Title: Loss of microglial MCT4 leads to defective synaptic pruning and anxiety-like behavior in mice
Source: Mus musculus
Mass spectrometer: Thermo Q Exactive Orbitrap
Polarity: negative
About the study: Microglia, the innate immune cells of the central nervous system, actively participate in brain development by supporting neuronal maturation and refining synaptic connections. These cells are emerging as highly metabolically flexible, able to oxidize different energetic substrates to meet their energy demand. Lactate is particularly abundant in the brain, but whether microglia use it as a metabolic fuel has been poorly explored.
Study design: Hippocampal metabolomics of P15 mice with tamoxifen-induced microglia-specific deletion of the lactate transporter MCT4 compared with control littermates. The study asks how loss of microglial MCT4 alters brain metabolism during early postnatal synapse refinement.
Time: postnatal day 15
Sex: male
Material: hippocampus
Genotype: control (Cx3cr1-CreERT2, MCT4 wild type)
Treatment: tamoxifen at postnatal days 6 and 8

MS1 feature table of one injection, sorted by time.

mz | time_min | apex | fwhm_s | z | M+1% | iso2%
597.367 | 3.07 | 7.6e3 | 12 | - | - | -
443.259 | 3.07 | 7.0e3 | 4 | - | - | -
156.000 | 3.07 | 6.8e3 | 13 | - | - | -
129.044 | 3.07 | 6.7e3 | 11 | - | - | -
612.385 | 3.07 | 6.6e3 | 10 | - | - | -
112.987 | 3.07 | 6.6e3 | 19 | - | - | -
388.297 | 3.07 | 6.4e3 | 6 | - | - | -
160.070 | 3.07 | 6.3e3 | 8 | - | - | -
450.296 | 3.07 | 6.3e3 | 9 | - | - | -
121.028 | 3.07 | 5.0e4 | 2 | - | - | -
180.033 | 3.07 | 3.4e4 | 17 | - | - | -
588.341 | 3.07 | 2.1e4 | 16 | - | - | -
441.262 | 3.07 | 1.5e4 | 12 | - | - | -
340.203 | 3.07 | 1.3e4 | 8 | - | - | -
392.320 | 3.07 | 1.2e4 | 16 | - | - | -
238.084 | 3.07 | 1.1e4 | 2 | - | - | -
375.273 | 3.07 | 9.7e3 | 15 | - | - | -
762.507 | 3.07 | 9.5e3 | 4 | - | - | -
788.522 | 3.07 | 7.3e3 | 13 | - | - | -
513.357 | 3.07 | 7.0e3 | 6 | - | - | -
404.328 | 3.07 | 6.8e3 | 14 | - | - | -
119.946 | 3.07 | 6.6e3 | 4 | - | - | -
367.215 | 3.07 | 6.4e3 | 12 | - | - | -
187.097 | 3.07 | 6.3e3 | 4 | - | - | -
215.104 | 3.07 | 6.1e3 | 9 | - | - | -
243.087 | 3.07 | 6.1e3 | 4 | - | - | -
73.028 | 3.07 | 6.0e3 | 10 | - | - | -
155.978 | 3.07 | 5.9e3 | 7 | - | - | -
309.174 | 3.07 | 5.9e3 | 3 | - | - | -
221.066 | 3.07 | 5.8e3 | 10 | - | - | -
421.148 | 3.07 | 5.3e3 | 6 | - | - | -
136.990 | 3.08 | 5.6e3 | 17 | - | - | -
125.899 | 3.09 | 1.1e4 | 7 | - | - | -
794.546 | 3.09 | 1.1e4 | 17 | - | - | -
108.901 | 3.09 | 5.9e3 | 9 | - | - | -
375.261 | 3.09 | 5.3e3 | 4 | - | - | -
599.544 | 3.10 | 1.2e4 | 2 | - | - | -
716.523 | 3.10 | 6.3e3 | 9 | - | - | -
94.003 | 3.11 | 5.7e4 | 4 | - | - | -
102.008 | 3.11 | 4.9e4 | 2 | - | - | -
103.016 | 3.11 | 4.5e4 | 4 | - | - | -
80.000 | 3.11 | 4.4e4 | 2 | - | - | -
107.011 | 3.11 | 3.8e4 | 4 | - | - | -
109.003 | 3.11 | 2.7e4 | 2 | - | - | -
92.032 | 3.11 | 8.1e3 | 7 | - | - | -
176.093 | 3.11 | 5.7e3 | 2 | - | - | -
121.028 | 3.12 | 4.9e4 | 2 | - | - | -
766.514 | 3.12 | 9.6e3 | 20 | - | - | -
227.092 | 3.12 | 7.8e3 | 4 | - | - | -
393.311 | 3.12 | 6.2e3 | 10 | - | - | -
102.955 | 3.12 | 6.2e3 | 9 | - | - | -
539.325 | 3.12 | 6.1e3 | 7 | - | - | -
570.330 | 3.12 | 6.0e3 | 6 | - | - | -
294.182 | 3.12 | 5.9e3 | 4 | - | - | -
125.059 | 3.12 | 5.4e3 | 6 | - | - | -
169.086 | 3.12 | 4.7e3 | 5 | - | - | -
193.072 | 3.13 | 5.5e3 | 6 | - | - | -
141.019 | 3.14 | 9.1e4 | 3 | - | - | -
144.019 | 3.14 | 4.6e4 | 4 | - | - | -
701.540 | 3.14 | 5.9e3 | 8 | - | - | -
121.028 | 3.15 | 4.2e4 | 2 | - | - | -
125.899 | 3.15 | 7.9e3 | 4 | - | - | -
222.120 | 3.15 | 5.5e3 | 3 | - | - | -
110.043 | 3.15 | 5.0e3 | 3 | - | - | -
110.898 | 3.15 | 4.6e3 | 3 | - | - | -
127.896 | 3.15 | 4.2e3 | 3 | - | - | -
417.322 | 3.17 | 6.9e4 | 2 | 1 | 32 | -
393.277 | 3.17 | 4.5e4 | 3 | 1 | 24 | 34
403.306 | 3.17 | 2.6e4 | 2 | - | - | -
333.280 | 3.18 | 1.7e4 | 2 | - | - | -
547.421 | 3.18 | 5.4e3 | 5 | - | - | -
121.028 | 3.19 | 4.1e4 | 2 | - | - | -
295.264 | 3.22 | 1.1e4 | 2 | - | - | -
235.073 | 3.22 | 8.2e3 | 19 | - | - | -
170.046 | 3.23 | 9.4e4 | 11 | - | - | -
182.046 | 3.23 | 5.7e4 | 18 | - | - | -
130.027 | 3.23 | 4.9e4 | 11 | - | - | -
144.043 | 3.23 | 3.5e4 | 13 | - | - | -
132.030 | 3.23 | 2.8e4 | 11 | - | - | -
213.052 | 3.23 | 2.2e4 | 11 | - | - | -
166.015 | 3.23 | 2.1e4 | 19 | - | - | -
209.057 | 3.23 | 1.9e4 | 11 | - | - | -
169.038 | 3.23 | 1.7e4 | 14 | - | - | -
155.022 | 3.23 | 1.5e4 | 8 | - | - | -
207.042 | 3.23 | 1.4e4 | 14 | - | - | -
145.027 | 3.23 | 1.2e4 | 13 | - | - | -
142.023 | 3.23 | 1.2e4 | 9 | - | - | -
236.069 | 3.23 | 1.1e4 | 18 | - | - | -
210.041 | 3.23 | 1.1e4 | 30 | - | - | -
187.025 | 3.23 | 1.0e4 | 11 | - | - | -
216.052 | 3.23 | 1.0e4 | 18 | - | - | -
172.038 | 3.23 | 1.0e4 | 8 | - | - | -
237.053 | 3.23 | 7.5e3 | 7 | - | - | -
160.033 | 3.23 | 6.6e3 | 7 | - | - | -
124.998 | 3.23 | 6.5e3 | 3 | - | - | -
359.295 | 3.23 | 2.9e4 | 2 | - | - | -
306.200 | 3.23 | 8.5e3 | 33 | - | - | -
80.915 | 3.23 | 7.7e3 | 13 | - | - | -
97.064 | 3.23 | 7.5e3 | 15 | - | - | -
133.059 | 3.24 | 1.8e4 | 13 | - | - | -
